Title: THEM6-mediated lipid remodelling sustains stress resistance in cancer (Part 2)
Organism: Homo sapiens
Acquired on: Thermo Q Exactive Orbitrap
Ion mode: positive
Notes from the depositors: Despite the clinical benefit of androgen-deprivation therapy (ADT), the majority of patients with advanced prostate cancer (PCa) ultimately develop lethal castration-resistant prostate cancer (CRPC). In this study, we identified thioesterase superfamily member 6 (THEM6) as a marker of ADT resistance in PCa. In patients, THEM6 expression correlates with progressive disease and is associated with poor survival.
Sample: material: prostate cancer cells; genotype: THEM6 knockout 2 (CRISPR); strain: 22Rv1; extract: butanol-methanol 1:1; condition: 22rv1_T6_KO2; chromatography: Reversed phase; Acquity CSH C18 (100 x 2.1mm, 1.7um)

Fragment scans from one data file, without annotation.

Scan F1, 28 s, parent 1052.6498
mz_values = np.array([789.0008])
intensity_values = np.array([100])

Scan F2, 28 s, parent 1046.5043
mz_values = np.array([458.2827, 488.3088, 520.3337, 590.3704, 678.4346, 881.5322, 1006.3801])
intensity_values = np.array([68, 79, 100, 97, 85, 87, 81])

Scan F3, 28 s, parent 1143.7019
mz_values = np.array([441.2703, 457.8118, 473.6212, 485.2959, 503.3167, 529.3187, 573.3543, 679.4139, 722.4515, 766.4849, 958.9447, 974.6013, 986.6073, 1074.6545])
intensity_values = np.array([100, 28, 27, 40, 29, 24, 26, 33, 31, 29, 26, 35, 48, 38])

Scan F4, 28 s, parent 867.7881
mz_values = np.array([414.2733, 415.2574, 485.2981, 499.0711, 503.3112, 540.3796, 591.3734, 634.4064, 635.3927, 723.4397, 766.4805, 840.3232, 865.9085])
intensity_values = np.array([59, 100, 71, 53, 86, 58, 74, 90, 65, 70, 88, 63, 69])

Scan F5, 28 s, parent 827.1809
mz_values = np.array([509.6755, 594.8738])
intensity_values = np.array([93, 100])

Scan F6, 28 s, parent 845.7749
mz_values = np.array([415.2543, 419.7579, 420.0691, 441.2704, 459.2840, 503.3052, 547.3405, 570.3593, 591.3650, 635.3813, 635.7297, 679.4182, 723.4435, 753.8141, 766.4766, 784.4870, 788.1852, 811.4976, 828.5233])
intensity_values = np.array([97, 27, 23, 91, 100, 42, 41, 26, 41, 34, 26, 27, 36, 30, 31, 29, 25, 34, 37])

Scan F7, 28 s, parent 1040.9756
mz_values = np.array([415.2539, 441.2737, 458.2927, 459.2821, 478.0597, 485.2978, 502.3265, 529.3295, 546.3544, 577.9484, 694.4215, 723.4468, 733.9468, 749.4553, 761.1232, 854.5382, 899.5579, 943.5745, 998.8893])
intensity_values = np.array([58, 67, 60, 93, 64, 100, 56, 67, 59, 47, 72, 76, 58, 97, 57, 75, 61, 71, 84])

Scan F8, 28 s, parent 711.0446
mz_values = np.array([634.3969])
intensity_values = np.array([100])

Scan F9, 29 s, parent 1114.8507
mz_values = np.array([441.2700, 458.2980, 459.2810, 485.2971, 529.3227, 573.3530, 590.3723, 605.8947, 705.4323, 749.4529, 766.4736, 855.5270, 856.5425, 872.5427, 899.5414, 916.5740, 942.5833, 960.5937, 986.6179, 1031.6425, 1048.6431, 1101.6503])
intensity_values = np.array([82, 77, 66, 100, 75, 66, 78, 64, 75, 67, 79, 92, 77, 71, 79, 79, 98, 74, 84, 83, 88, 63])

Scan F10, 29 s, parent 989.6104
mz_values = np.array([414.2717, 415.2553, 441.2711, 458.2939, 459.2832, 485.2978, 502.3227, 503.3090, 529.3240, 547.3394, 573.3480, 635.3935, 661.4073, 679.4181, 723.4468, 810.5104, 854.5267, 855.5215, 898.5728, 942.5861, 986.5975, 987.6031])
intensity_values = np.array([40, 46, 100, 37, 40, 87, 37, 31, 42, 40, 37, 33, 33, 37, 30, 43, 36, 35, 29, 40, 31, 30])

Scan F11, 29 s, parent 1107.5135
mz_values = np.array([441.2703, 459.2811, 485.2958, 502.3205, 591.3604, 678.4265, 679.4078, 696.4347, 740.4731, 766.4708, 854.5197, 898.5546, 899.5578, 942.5831, 960.5941, 986.6105, 987.6058, 1004.6264, 1030.6526, 1074.6719, 1075.6614, 1075.8904])
intensity_values = np.array([100, 30, 74, 23, 23, 22, 29, 26, 27, 24, 21, 27, 29, 26, 31, 35, 29, 40, 29, 34, 30, 24])

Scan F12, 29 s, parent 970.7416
mz_values = np.array([414.2641, 415.2536, 418.0136, 441.2727, 459.2916, 485.2980, 519.2557, 546.3447, 547.3382, 591.3635, 608.3910, 634.3992, 635.3853, 678.4250, 708.4467, 722.4645, 723.4394, 749.4514, 766.4835, 784.4860, 828.5185, 899.5508])
intensity_values = np.array([63, 88, 54, 100, 56, 58, 57, 74, 89, 81, 72, 65, 75, 68, 67, 89, 82, 75, 56, 81, 93, 77])

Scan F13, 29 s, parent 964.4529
mz_values = np.array([415.2565, 441.2700, 458.2977, 459.2847, 485.2978, 502.3274, 503.3084, 529.3229, 546.3514, 590.3694, 635.3925, 661.4017, 667.8509, 678.4321, 696.4399, 705.4372, 766.4739, 855.5207, 872.5458, 898.5580, 943.5847, 960.5946])
intensity_values = np.array([77, 98, 54, 99, 83, 66, 82, 100, 76, 48, 74, 63, 48, 56, 60, 64, 61, 78, 55, 59, 70, 62])

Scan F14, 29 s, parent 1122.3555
mz_values = np.array([414.2715, 441.2726, 458.2973, 459.2857, 485.2979, 502.3248, 529.3237, 532.3535, 617.3749, 652.4122, 766.4804, 810.5125, 811.4997, 856.5322, 899.5740, 916.5839, 942.5842, 986.6102, 987.6067, 1031.6489, 1075.6703, 1118.6918])
intensity_values = np.array([40, 100, 41, 36, 57, 39, 37, 36, 37, 37, 47, 40, 33, 37, 35, 39, 40, 41, 40, 39, 47, 37])

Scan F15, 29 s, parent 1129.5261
mz_values = np.array([414.2686, 441.2691, 458.2981, 484.9366, 485.2982, 547.3447, 652.4207, 679.4158, 722.4542, 872.5547, 884.5726, 942.5868, 1048.6577, 1054.2538, 1075.6611, 1092.6522, 1097.1372])
intensity_values = np.array([83, 100, 44, 50, 65, 44, 59, 58, 56, 54, 54, 61, 52, 59, 57, 57, 49])

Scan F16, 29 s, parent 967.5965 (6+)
mz_values = np.array([397.2444, 414.2721, 415.2558, 441.2699, 451.2252, 458.2992, 459.2824, 502.3172, 634.4081, 764.8951, 767.4662, 793.4770, 810.5162, 811.4996, 899.5559, 987.6108, 1150.1965, 1295.7714, 1356.8046, 1506.5745, 2242.8521, 4959.2910])
intensity_values = np.array([100, 17, 16, 21, 11, 17, 16, 17, 22, 12, 16, 13, 17, 13, 22, 16, 17, 18, 16, 17, 18, 21])

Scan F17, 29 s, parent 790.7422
mz_values = np.array([414.2686, 415.2549, 432.2800, 459.2834, 485.2991, 547.3335, 591.3647, 635.3869, 678.4277, 696.4370, 740.4669, 767.4661])
intensity_values = np.array([30, 64, 32, 52, 37, 30, 36, 100, 43, 40, 38, 34])

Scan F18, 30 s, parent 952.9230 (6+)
mz_values = np.array([397.2430, 441.2681, 442.0063, 442.2705, 458.2972, 485.2932, 545.9774, 734.9968, 754.3920, 855.5363, 885.2357, 942.5667, 943.5800, 1048.6473, 1180.7186, 3913.9739, 4030.7766])
intensity_values = np.array([100, 41, 24, 24, 28, 29, 26, 29, 27, 34, 33, 36, 35, 43, 37, 40, 42])

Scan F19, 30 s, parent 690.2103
mz_values = np.array([414.7578, 415.2531, 503.3053, 540.9698, 547.3347, 591.3649])
intensity_values = np.array([60, 100, 68, 55, 64, 73])

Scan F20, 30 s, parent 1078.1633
mz_values = np.array([415.2592, 441.2702, 458.3023, 485.2968, 502.3232, 529.3216, 573.3531, 617.3724, 678.4306, 705.4331, 723.4495, 749.4572, 810.5068, 854.5314, 857.0086, 899.5526, 943.5843, 987.6039, 1030.6339, 1048.6479, 1074.6730, 1075.6571])
intensity_values = np.array([22, 100, 25, 30, 34, 27, 21, 23, 26, 22, 23, 20, 22, 23, 20, 23, 34, 21, 26, 36, 25, 24])

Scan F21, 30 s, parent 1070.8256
mz_values = np.array([415.2539, 441.2708, 458.2961, 485.2964, 502.3229, 529.3217, 547.3386, 573.3472, 617.3771, 634.3961, 652.4144, 661.4000, 678.4228, 722.4546, 740.4741, 854.5292, 881.5382, 987.6123, 1004.6298, 1005.6224, 1031.6277, 1048.6407])
intensity_values = np.array([42, 100, 46, 46, 43, 44, 38, 44, 39, 38, 35, 44, 42, 33, 40, 36, 31, 39, 34, 34, 40, 57])

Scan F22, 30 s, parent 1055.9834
mz_values = np.array([414.2711, 415.2573, 441.2703, 458.2939, 502.3242, 503.3118, 529.3273, 573.3495, 590.3788, 634.3983, 661.3971, 678.4325, 722.4728, 766.4785, 784.4852, 811.4982, 872.5446, 880.5325, 960.5887, 986.6058, 987.6102, 988.5969])
intensity_values = np.array([43, 28, 100, 27, 27, 28, 29, 38, 36, 35, 30, 31, 30, 41, 27, 26, 38, 26, 28, 31, 35, 26])

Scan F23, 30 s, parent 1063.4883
mz_values = np.array([414.2688, 415.2570, 441.2720, 458.2950, 502.3244, 503.3028, 529.3232, 573.3464, 590.3784, 634.4009, 636.4131, 749.4559, 767.4671, 810.5087, 828.5225, 854.5308, 898.5701, 942.5912, 943.5810, 944.5885, 958.5844, 1031.6279])
intensity_values = np.array([40, 59, 56, 46, 39, 37, 33, 31, 37, 100, 34, 36, 32, 44, 44, 41, 34, 37, 44, 34, 31, 43])

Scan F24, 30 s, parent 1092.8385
mz_values = np.array([441.2665, 460.2852, 485.2969, 502.3268, 503.3095, 529.3198, 617.3760, 634.4036, 766.4712, 810.5065, 811.4960, 834.0118, 835.6145, 854.5478, 899.5645, 942.5817, 986.6121, 1074.6611, 1080.4670])
intensity_values = np.array([48, 35, 100, 37, 27, 44, 40, 39, 30, 38, 25, 26, 27, 31, 31, 38, 39, 32, 30])

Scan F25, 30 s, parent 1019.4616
mz_values = np.array([414.2707, 415.2552, 423.3213, 441.2692, 459.2858, 485.2980, 502.3224, 503.3062, 541.0018, 547.3388, 651.1581, 749.4518, 810.4942, 898.5687, 916.5673, 921.0920, 943.5696, 958.6385])
intensity_values = np.array([31, 29, 23, 48, 27, 100, 31, 29, 26, 42, 29, 47, 33, 39, 40, 32, 39, 29])

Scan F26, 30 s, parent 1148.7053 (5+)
mz_values = np.array([396.4903, 397.2446, 422.9404, 441.2704, 573.3442, 738.1671, 744.6625, 811.5013, 825.6850, 872.1443, 931.3638, 1145.6744, 3729.1646, 4781.7109, 5315.3037, 5714.6958])
intensity_values = np.array([58, 97, 57, 84, 74, 63, 80, 69, 79, 73, 64, 74, 96, 98, 93, 100])

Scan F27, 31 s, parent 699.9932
mz_values = np.array([415.2568, 459.2825, 591.3644, 635.3846, 679.4221])
intensity_values = np.array([100, 44, 43, 25, 34])

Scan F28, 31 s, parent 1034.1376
mz_values = np.array([414.2705, 441.2701, 458.2891, 459.2829, 503.3133, 529.3246, 573.3540, 590.3776, 634.4046, 635.3885, 661.4083, 705.4305, 767.4775, 811.5018, 855.5248, 872.5494, 884.5575, 899.5507, 960.5959, 986.6165, 1004.6141, 1030.6412])
intensity_values = np.array([47, 100, 38, 100, 35, 53, 30, 46, 32, 41, 35, 30, 34, 42, 47, 34, 32, 53, 47, 46, 31, 52])

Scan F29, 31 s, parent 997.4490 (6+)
mz_values = np.array([415.2531, 441.2688, 442.2719, 459.2834, 476.3118, 485.2899, 529.3268, 591.3716, 754.6428, 837.4997, 900.5571, 1119.6942, 1198.7640, 1428.8733, 1444.8662, 1558.9600, 1636.9427, 2610.5515])
intensity_values = np.array([63, 80, 54, 78, 56, 64, 69, 86, 54, 81, 57, 80, 78, 79, 100, 73, 76, 76])

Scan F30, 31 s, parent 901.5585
mz_values = np.array([414.2705, 415.2552, 421.2591, 441.2708, 458.2963, 459.2891, 503.3082, 547.3393, 573.3533, 617.3739, 635.3999, 671.9974, 722.4587, 763.4110, 766.4760, 767.4718, 784.4889, 855.5302, 872.5483])
intensity_values = np.array([31, 41, 25, 100, 48, 40, 86, 34, 36, 47, 32, 29, 37, 28, 37, 29, 34, 36, 32])
